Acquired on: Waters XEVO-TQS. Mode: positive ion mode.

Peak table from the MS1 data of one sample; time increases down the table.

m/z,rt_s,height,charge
327.960,109,4.0e6,-
328.152,109,4.0e6,-
235.691,109,3.8e6,-
235.563,109,3.8e6,-
328.024,109,3.4e6,-
236.203,109,3.3e6,-
151.036,109,2.9e6,-
235.627,109,2.9e6,-
150.652,109,2.8e6,-
223.076,109,2.8e6,-
150.972,109,2.8e6,-
111.203,111,1.6e7,-
110.947,111,1.4e7,-
111.075,111,1.3e7,-
110.883,111,1.3e7,-
110.755,111,1.2e7,-
110.691,111,1.0e7,-
110.627,111,8.6e6,-
111.844,111,8.2e6,-
112.228,111,7.2e6,-
112.036,111,7.0e6,-
111.460,111,6.5e6,-
110.563,111,6.2e6,-
193.876,111,5.5e6,-
101.021,111,4.9e6,-
142.135,111,3.8e6,-
111.524,111,3.2e6,-
97.819,111,3.1e6,-
142.070,111,3.1e6,-
98.139,111,3.0e6,-
118.312,111,2.8e6,-
236.011,113,4.5e6,-
193.684,113,3.6e6,-
293.064,113,3.0e6,-
83.025,113,2.9e6,-
85.139,115,6.2e6,-
85.075,115,5.6e6,-
114.021,115,5.2e6,-
101.149,115,4.8e6,-
85.331,115,4.7e6,-
84.626,115,4.4e6,-
139.189,115,2.3e6,-
388.210,117,2.0e7,-
388.018,117,1.7e7,-
387.954,117,1.7e7,-
387.890,117,1.6e7,-
388.082,117,1.6e7,-
233.898,117,3.5e6,-
141.750,117,2.6e6,-
111.011,119,1.5e7,-
111.139,119,1.2e7,-
111.267,119,1.1e7,-
128.174,119,7.0e6,-
192.404,119,5.4e6,-
191.891,119,4.8e6,-
192.148,119,4.7e6,-
177.547,119,3.8e6,-
74.379,119,3.7e6,-
170.695,119,3.6e6,-
128.558,119,3.3e6,-
140.021,119,3.2e6,-
173.961,119,2.9e6,-
139.253,119,2.6e6,-
233.578,119,1.9e6,-
111.331,121,1.2e7,-
113.125,121,6.9e6,-
112.868,121,5.8e6,-
140.085,121,4.9e6,-
113.381,121,3.5e6,-
139.061,121,3.4e6,-
141.942,121,2.2e6,-
85.203,123,6.4e6,-
251.891,123,3.7e6,-
220.835,123,3.6e6,-
239.149,123,3.5e6,-
221.155,123,3.2e6,-
233.642,123,2.7e6,-
128.046,125,8.6e6,-
127.982,125,7.0e6,-
112.932,125,6.4e6,-
113.253,125,6.2e6,-
125.805,125,6.2e6,-
112.676,125,6.2e6,-
86.612,125,5.7e6,-
112.292,125,5.6e6,-
195.221,125,5.0e6,-
112.356,125,4.8e6,-
125.676,125,4.7e6,-
97.883,125,4.0e6,-
179.148,125,3.1e6,-
128.494,125,3.0e6,-
182.222,125,2.9e6,-
133.809,125,2.8e6,-
178.892,125,2.7e6,-
130.287,125,2.6e6,-
198.999,125,2.6e6,-
199.127,125,2.6e6,-
238.957,125,2.2e6,-
234.090,125,2.2e6,-
146.041,125,2.2e6,-
130.928,127,2.7e7,-
130.672,127,2.5e7,-
130.736,127,2.3e7,-
131.248,127,2.2e7,-
131.312,127,2.2e7,-
131.376,127,1.7e7,-
131.440,127,8.8e6,-
130.479,127,6.6e6,-
118.120,127,4.2e6,-
181.966,127,3.8e6,-
129.263,127,3.7e6,-
152.701,127,3.6e6,-
193.748,127,3.5e6,-
177.227,127,3.4e6,-
176.779,127,3.4e6,-
100.445,127,3.1e6,-
295.753,127,2.9e6,-
236.331,127,2.4e6,-
149.115,132,8.1e6,-
149.179,132,7.7e6,-
148.987,132,7.2e6,-
149.307,132,7.0e6,-
148.666,132,6.8e6,-
125.740,132,6.6e6,-
128.110,132,6.6e6,-
126.317,132,6.5e6,-
125.997,132,6.2e6,-
149.243,132,5.8e6,-
126.125,132,5.8e6,-
148.923,132,5.8e6,-
148.538,132,5.5e6,-
148.602,132,5.1e6,-
126.381,132,4.4e6,-
152.957,132,4.4e6,-
125.612,132,3.8e6,-
220.707,132,3.5e6,-
149.371,132,3.5e6,-
148.474,132,3.2e6,-
181.838,132,2.7e6,-
179.020,132,2.3e6,-
111.331,134,1.1e7,-
110.883,134,1.0e7,-
149.051,134,8.2e6,-
148.859,134,7.9e6,-
127.854,134,6.9e6,-
148.794,134,6.5e6,-
148.730,134,6.2e6,-
127.918,134,6.1e6,-
128.366,134,5.5e6,-
171.336,134,4.6e6,-
222.948,134,3.1e6,-
234.026,134,2.9e6,-
100.637,134,2.9e6,-
171.976,134,2.8e6,-
235.499,134,2.3e6,-
117.607,134,2.3e6,-
252.083,134,2.1e6,-
194.133,136,6.8e6,-
128.238,136,6.4e6,-
194.261,136,6.0e6,-
155.070,136,3.8e6,-
192.276,136,3.5e6,-
194.453,136,3.5e6,-
98.139,136,3.2e6,-
193.620,136,3.0e6,-
223.204,136,3.0e6,-
150.780,136,2.9e6,-
150.972,136,2.8e6,-
235.627,136,2.6e6,-
138.869,136,2.6e6,-
223.268,136,2.5e6,-
233.834,136,2.3e6,-
151.292,136,2.1e6,-
216.993,138,6.7e6,-
217.057,138,6.7e6,-
217.121,138,6.2e6,-
194.069,138,5.8e6,-
216.673,138,5.7e6,-
194.005,138,5.4e6,-
217.185,138,4.6e6,-
193.812,138,4.1e6,-
178.572,138,3.5e6,-
222.756,138,3.4e6,-
173.129,138,3.3e6,-
217.441,138,3.1e6,-
223.589,138,3.0e6,-
221.283,138,2.8e6,-
233.962,138,2.6e6,-
222.692,138,2.3e6,-
146.361,138,2.1e6,-
56.127,138,1.9e6,-
453.260,140,8.8e7,-
453.132,140,8.8e7,-
453.388,140,8.7e7,-
453.196,140,8.5e7,-
453.324,140,8.3e7,-
453.452,140,8.1e7,-
453.068,140,7.9e7,-
453.516,140,7.5e7,-
453.580,140,7.1e7,-
